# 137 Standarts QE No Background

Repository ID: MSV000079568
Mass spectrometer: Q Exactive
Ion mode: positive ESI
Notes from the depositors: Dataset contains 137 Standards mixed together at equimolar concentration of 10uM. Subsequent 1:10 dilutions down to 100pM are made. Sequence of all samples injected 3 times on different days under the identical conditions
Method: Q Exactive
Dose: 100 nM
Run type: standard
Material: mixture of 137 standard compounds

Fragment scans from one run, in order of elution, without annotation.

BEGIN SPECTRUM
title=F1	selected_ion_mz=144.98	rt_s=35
#	m/e	Height
1	79.0218	95
2	90.9482	3
3	105.9811	5
4	114.9864	80
5	116.9095	9
6	123.9916	100
7	134.9198	55
END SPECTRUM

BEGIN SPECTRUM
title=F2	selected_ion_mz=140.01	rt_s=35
#	m/e	Height
1	78.9953	7
2	79.0218	100
3	88.0005	21
4	108.9966	11
5	109.0107	10
6	109.9947	27
7	110.0080	27
8	110.9914	8
9	118.0019	26
10	118.9998	47
11	119.0140	8
12	131.9948	23
13	132.9997	20
14	140.0102	50
END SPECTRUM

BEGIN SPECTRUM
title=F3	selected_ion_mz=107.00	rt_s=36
#	m/e	Height
1	76.9989	43
2	79.0219	9
3	79.0548	17
4	86.0041	100
5	91.0546	4
6	95.0093	26
END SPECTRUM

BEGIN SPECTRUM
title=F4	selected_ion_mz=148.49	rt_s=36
#	m/e	Height
1	78.0140	6
2	79.0217	20
3	79.9495	5
4	80.9456	47
5	81.9538	3
6	84.0449	5
7	98.9558	29
8	114.9715	6
9	115.9704	11
10	116.9664	100
11	118.0020	6
12	118.9904	22
13	121.0283	9
14	146.9589	26
END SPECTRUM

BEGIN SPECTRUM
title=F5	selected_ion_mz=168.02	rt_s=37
#	m/e	Height
1	78.0140	16
2	79.0218	8
3	99.0114	6
4	108.0168	72
5	123.9918	3
6	129.0129	16
7	130.9820	3
8	131.0071	7
9	134.9562	8
10	138.0182	100
11	144.9876	6
12	144.9976	12
13	150.0912	5
14	150.9510	8
END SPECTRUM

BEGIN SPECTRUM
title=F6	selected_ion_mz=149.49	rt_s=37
#	m/e	Height
1	79.0218	14
2	80.9457	50
3	81.9534	4
4	95.0421	3
5	98.9560	27
6	116.9665	100
7	117.9666	14
8	118.9904	18
9	121.0294	4
10	130.9818	3
11	146.9593	25
END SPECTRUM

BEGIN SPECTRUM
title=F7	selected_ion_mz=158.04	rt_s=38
#	m/e	Height
1	79.0218	100
2	80.0211	23
3	80.0252	70
4	116.0056	5
END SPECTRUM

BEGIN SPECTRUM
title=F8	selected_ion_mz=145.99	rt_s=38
#	m/e	Height
1	78.0141	8
2	79.0218	27
3	81.0176	5
4	86.0041	4
5	87.0446	16
6	97.9949	6
7	107.0003	41
8	114.9863	8
9	115.9843	9
10	116.0055	100
11	123.9918	7
12	124.9895	18
13	125.0107	13
14	134.9198	9
END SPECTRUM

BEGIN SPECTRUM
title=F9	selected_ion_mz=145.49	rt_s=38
#	m/e	Height
1	78.0140	6
2	79.0218	100
3	87.0445	5
4	90.9482	5
5	105.9809	5
6	107.0003	20
7	114.9864	74
8	115.9841	7
9	116.0055	54
10	116.9095	9
11	123.9916	90
12	124.9897	10
13	125.0106	5
14	134.9198	54
END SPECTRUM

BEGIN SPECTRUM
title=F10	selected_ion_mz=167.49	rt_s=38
#	m/e	Height
1	78.0140	100
2	79.0218	38
3	99.0116	11
4	108.0168	59
5	114.9864	22
6	123.9916	15
7	129.0129	19
8	130.9819	7
9	134.9562	41
10	138.0182	77
11	144.9878	57
12	144.9978	20
13	150.9511	57
14	152.9666	12
END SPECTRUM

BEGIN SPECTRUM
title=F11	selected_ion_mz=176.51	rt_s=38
#	m/e	Height
1	76.9987	2
2	86.0041	3
3	97.9949	7
4	107.0003	58
5	107.9980	6
6	116.0055	100
7	117.0031	10
8	125.0106	5
9	137.0016	9
10	146.0069	9
END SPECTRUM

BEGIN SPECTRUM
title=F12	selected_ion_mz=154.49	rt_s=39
#	m/e	Height
1	78.0140	20
2	79.0218	100
3	80.0252	9
4	80.9458	11
5	81.0176	33
6	116.9664	26
7	124.0066	7
8	130.9820	33
9	131.9534	10
10	137.0597	34
11	144.9971	12
12	150.9511	52
13	151.9521	7
14	152.9465	34
END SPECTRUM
